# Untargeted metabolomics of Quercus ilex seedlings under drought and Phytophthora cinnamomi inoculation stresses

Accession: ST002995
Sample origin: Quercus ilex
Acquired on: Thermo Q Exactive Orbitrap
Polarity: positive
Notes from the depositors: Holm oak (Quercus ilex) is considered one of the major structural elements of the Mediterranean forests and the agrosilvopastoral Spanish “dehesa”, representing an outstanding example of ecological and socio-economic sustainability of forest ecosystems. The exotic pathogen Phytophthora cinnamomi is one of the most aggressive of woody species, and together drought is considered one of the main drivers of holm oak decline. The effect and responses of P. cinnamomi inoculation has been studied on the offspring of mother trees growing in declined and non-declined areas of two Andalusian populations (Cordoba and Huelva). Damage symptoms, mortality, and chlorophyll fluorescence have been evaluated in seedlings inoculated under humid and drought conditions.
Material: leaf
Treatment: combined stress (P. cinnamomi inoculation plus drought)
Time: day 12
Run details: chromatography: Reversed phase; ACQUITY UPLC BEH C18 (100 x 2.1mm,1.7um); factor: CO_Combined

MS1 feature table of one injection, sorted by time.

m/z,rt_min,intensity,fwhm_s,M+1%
252.0862,4.85,2.1e6,3,13
105.0697,4.85,2.8e6,3,-
229.0905,4.85,1.6e6,3,20
227.1274,4.86,1.2e7,3,13
161.1322,4.86,8.9e6,3,12
135.1166,4.86,7.6e6,3,10
123.0802,4.86,6.0e6,3,9
432.2584,4.86,4.8e6,3,22
207.0623,4.86,4.7e6,3,9
153.0907,4.86,4.6e6,3,10
101.0595,4.86,4.1e6,3,6
147.1165,4.86,3.9e6,3,12
119.0853,4.86,2.7e6,3,8
109.0646,4.86,2.6e6,3,-
135.0802,4.86,2.4e6,3,10
272.1852,4.86,1.9e6,4,15
151.0751,4.86,1.8e6,3,-
795.3762,4.86,1.6e6,2,45
222.0827,4.86,1.6e6,3,24
437.1410,4.86,1.6e6,3,21
463.1778,4.87,7.0e6,3,20
213.0774,4.87,2.3e6,3,23
394.2306,4.87,1.3e6,3,21
209.1532,4.87,2.9e6,3,16
193.0493,4.87,2.1e6,3,11
211.1298,4.87,2.0e6,4,13
193.0857,4.88,5.9e6,4,12
579.2037,4.88,4.6e6,3,31
395.1693,4.88,3.6e6,3,23
429.2088,4.88,3.5e6,3,23
211.0962,4.88,2.3e6,3,12
369.1173,4.88,2.2e6,3,22
219.1012,4.88,1.8e6,3,14
574.2484,4.88,1.6e6,3,30
406.1125,4.88,1.5e6,3,-
409.1099,4.88,5.8e6,3,17
129.0543,4.88,4.3e6,1,-
404.1544,4.88,3.9e6,3,17
393.1149,4.88,1.7e6,3,17
405.1725,4.88,1.2e6,7,-
593.1643,4.89,4.0e6,3,37
303.0858,4.89,1.3e6,3,-
309.1175,4.89,2.7e6,3,13
434.2014,4.90,1.2e7,3,21
129.0543,4.90,4.3e6,3,-
371.1670,4.90,2.4e6,3,16
167.0699,4.90,2.4e6,6,-
228.0644,4.90,2.0e6,3,20
492.1832,4.90,1.6e6,2,-
189.0518,4.90,2.3e6,3,-
184.0965,4.90,1.9e6,2,-
563.1537,4.90,1.6e6,3,32
390.1303,4.90,1.4e6,3,-
519.1466,4.90,1.4e6,2,24
609.2144,4.91,1.4e6,3,29
239.0884,4.92,2.0e6,3,-
223.0936,4.92,3.8e6,3,12
605.2194,4.92,2.7e6,2,32
600.2640,4.92,1.3e6,3,34
165.0908,4.92,1.3e6,3,-
419.1516,4.93,7.6e6,3,17
292.2302,4.93,2.6e6,3,30
267.1223,4.93,1.9e6,3,17
413.2138,4.93,1.7e6,3,23
583.4531,4.93,1.4e6,3,36
433.1462,4.93,1.3e6,3,22
579.1612,4.93,1.3e6,3,32
227.1637,4.93,1.2e6,4,14
107.0489,4.93,5.8e6,3,8
189.0882,4.93,4.7e6,2,12
305.0651,4.93,4.1e6,3,15
303.1334,4.93,3.3e6,3,18
121.1009,4.93,2.1e6,5,10
193.1584,4.93,1.6e6,3,14
149.0958,4.94,1.1e7,3,11
369.1513,4.94,5.3e6,3,16
167.1064,4.94,4.0e6,4,11
307.1147,4.94,3.0e6,3,15
319.1171,4.94,2.0e6,2,23
437.2349,4.94,1.6e6,2,22
209.1533,4.95,3.1e6,3,15
195.1014,4.95,2.5e6,3,12
267.1561,4.95,1.4e6,3,-
147.0438,4.95,5.1e6,4,-
165.0543,4.95,3.7e6,3,9
179.0699,4.95,3.4e6,3,11
315.0704,4.96,1.8e6,4,16
311.1936,4.96,1.6e6,3,15
181.0826,4.96,1.3e6,2,-
257.1855,4.96,1.3e6,2,-
141.0907,4.96,1.6e6,5,-
443.0965,4.97,4.6e6,3,24
129.0543,4.97,3.2e6,5,-
475.1202,4.97,3.1e6,3,21
365.1337,4.97,7.2e6,3,18
114.0911,4.97,4.9e6,3,7
359.1694,4.97,2.3e6,3,20
260.2328,4.97,1.9e6,3,14
499.1436,4.97,1.8e6,3,24
471.3533,4.97,1.6e6,3,23
